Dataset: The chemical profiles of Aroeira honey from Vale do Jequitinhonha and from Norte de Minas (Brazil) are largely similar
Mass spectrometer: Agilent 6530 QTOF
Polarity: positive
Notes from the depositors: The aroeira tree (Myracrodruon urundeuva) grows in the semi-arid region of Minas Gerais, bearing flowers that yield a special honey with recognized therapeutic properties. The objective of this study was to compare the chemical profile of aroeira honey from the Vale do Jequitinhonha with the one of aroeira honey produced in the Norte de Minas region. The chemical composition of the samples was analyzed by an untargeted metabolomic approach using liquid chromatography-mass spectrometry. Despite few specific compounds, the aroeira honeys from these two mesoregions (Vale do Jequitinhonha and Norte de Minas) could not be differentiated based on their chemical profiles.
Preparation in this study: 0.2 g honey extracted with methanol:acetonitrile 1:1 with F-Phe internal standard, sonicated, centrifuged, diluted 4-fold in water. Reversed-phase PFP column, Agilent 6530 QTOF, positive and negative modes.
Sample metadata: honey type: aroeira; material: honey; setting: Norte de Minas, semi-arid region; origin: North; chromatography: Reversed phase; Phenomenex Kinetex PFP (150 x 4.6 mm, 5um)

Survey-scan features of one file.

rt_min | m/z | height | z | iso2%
2.84 | 110.048 | 3.5e3 | - | -
2.84 | 309.049 | 2.5e3 | - | -
2.84 | 128.986 | 1.9e3 | - | -
2.84 | 133.049 | 1.5e3 | - | -
2.84 | 300.979 | 1.4e3 | - | -
2.84 | 293.071 | 1.2e3 | - | -
2.84 | 138.963 | 1.1e3 | - | -
2.85 | 125.071 | 5.0e3 | - | -
2.85 | 126.948 | 4.8e3 | - | -
2.85 | 114.948 | 4.1e3 | - | -
2.85 | 393.101 | 2.8e3 | - | -
2.85 | 131.018 | 2.0e3 | - | -
2.85 | 230.102 | 2.0e3 | - | -
2.85 | 295.062 | 1.8e3 | - | -
2.85 | 158.081 | 1.7e3 | - | -
2.86 | 390.137 | 3.1e3 | - | -
2.86 | 124.040 | 2.8e3 | - | -
2.86 | 361.076 | 2.2e3 | - | -
2.86 | 168.958 | 1.7e3 | - | -
2.86 | 283.040 | 1.3e3 | - | -
2.86 | 436.061 | 1.3e3 | - | -
2.86 | 599.109 | 1.3e3 | - | -
2.86 | 318.126 | 1.1e3 | - | -
2.86 | 234.147 | 1.1e3 | - | -
2.86 | 452.032 | 1.1e3 | - | -
2.86 | 229.029 | 2.1e3 | - | -
2.86 | 437.125 | 1.7e3 | - | -
2.86 | 205.065 | 1.5e3 | - | -
2.86 | 280.062 | 1.4e3 | - | -
2.86 | 319.063 | 1.4e3 | - | -
2.86 | 453.028 | 1.2e3 | - | -
2.87 | 541.174 | 4.3e3 | 1 | -
2.87 | 161.026 | 1.7e3 | - | -
2.87 | 397.046 | 1.0e3 | - | -
2.88 | 169.009 | 3.6e3 | - | -
2.88 | 112.076 | 2.1e3 | - | -
2.88 | 422.165 | 1.7e3 | - | -
2.88 | 110.070 | 1.6e3 | - | -
2.88 | 280.994 | 1.3e3 | - | -
2.88 | 142.087 | 1.3e3 | - | -
2.88 | 287.080 | 1.2e3 | - | -
2.89 | 335.131 | 2.7e3 | - | -
2.89 | 236.150 | 2.4e3 | - | -
2.89 | 249.039 | 1.9e3 | - | -
2.89 | 110.012 | 1.8e3 | - | -
2.89 | 144.023 | 1.4e3 | - | -
2.89 | 215.014 | 1.2e3 | - | -
2.89 | 559.093 | 1.1e3 | - | -
2.90 | 451.030 | 3.1e3 | - | -
2.90 | 277.050 | 2.2e3 | - | -
2.90 | 302.142 | 1.5e3 | - | -
2.90 | 212.053 | 1.2e3 | - | -
2.91 | 333.080 | 2.0e3 | - | -
2.91 | 120.055 | 1.9e3 | - | -
2.91 | 147.084 | 1.3e3 | - | -
2.91 | 140.023 | 1.2e3 | - | -
2.91 | 101.023 | 1.1e3 | - | -
2.92 | 437.056 | 2.8e3 | - | -
2.92 | 381.138 | 2.6e3 | - | -
2.92 | 453.034 | 1.1e3 | - | -
2.92 | 204.056 | 5.2e3 | - | -
2.92 | 143.082 | 2.1e3 | - | -
2.92 | 118.920 | 1.3e3 | - | -
2.92 | 399.078 | 1.3e3 | - | -
2.93 | 244.118 | 2.0e3 | - | -
2.93 | 183.052 | 1.6e3 | - | -
2.93 | 176.970 | 1.6e3 | - | -
2.94 | 409.132 | 1.9e3 | - | -
2.94 | 332.966 | 1.7e3 | - | -
2.94 | 453.028 | 1.4e3 | - | -
2.94 | 415.056 | 1.1e3 | - | -
2.94 | 109.101 | 1.0e3 | - | -
2.95 | 219.018 | 3.5e3 | - | -
2.95 | 279.039 | 2.8e3 | - | -
2.95 | 126.055 | 2.6e3 | - | -
2.95 | 122.096 | 2.4e3 | - | -
2.95 | 180.066 | 2.2e3 | - | -
2.95 | 423.110 | 1.5e3 | - | -
2.96 | 106.066 | 5.1e3 | - | -
2.96 | 140.961 | 2.2e3 | - | -
2.96 | 136.075 | 2.0e3 | - | -
2.96 | 271.083 | 1.6e3 | - | -
2.96 | 249.029 | 1.6e3 | - | -
2.96 | 265.051 | 1.2e3 | - | -
2.97 | 185.040 | 4.0e3 | - | -
2.97 | 302.145 | 2.3e3 | - | -
2.97 | 126.970 | 1.9e3 | - | -
2.97 | 154.087 | 1.3e3 | - | -
2.97 | 417.049 | 1.3e3 | - | -
2.97 | 259.080 | 2.7e3 | - | -
2.97 | 497.057 | 2.7e3 | - | -
2.97 | 288.106 | 1.7e3 | - | -
2.97 | 112.992 | 1.4e3 | - | -
2.97 | 142.995 | 1.3e3 | - | -
2.97 | 136.992 | 1.2e3 | - | -
2.97 | 125.021 | 1.1e3 | - | -
2.97 | 283.036 | 1.1e3 | - | -
2.97 | 290.095 | 1.0e3 | - | -
2.98 | 247.079 | 2.2e3 | - | -
2.98 | 399.083 | 1.7e3 | - | -
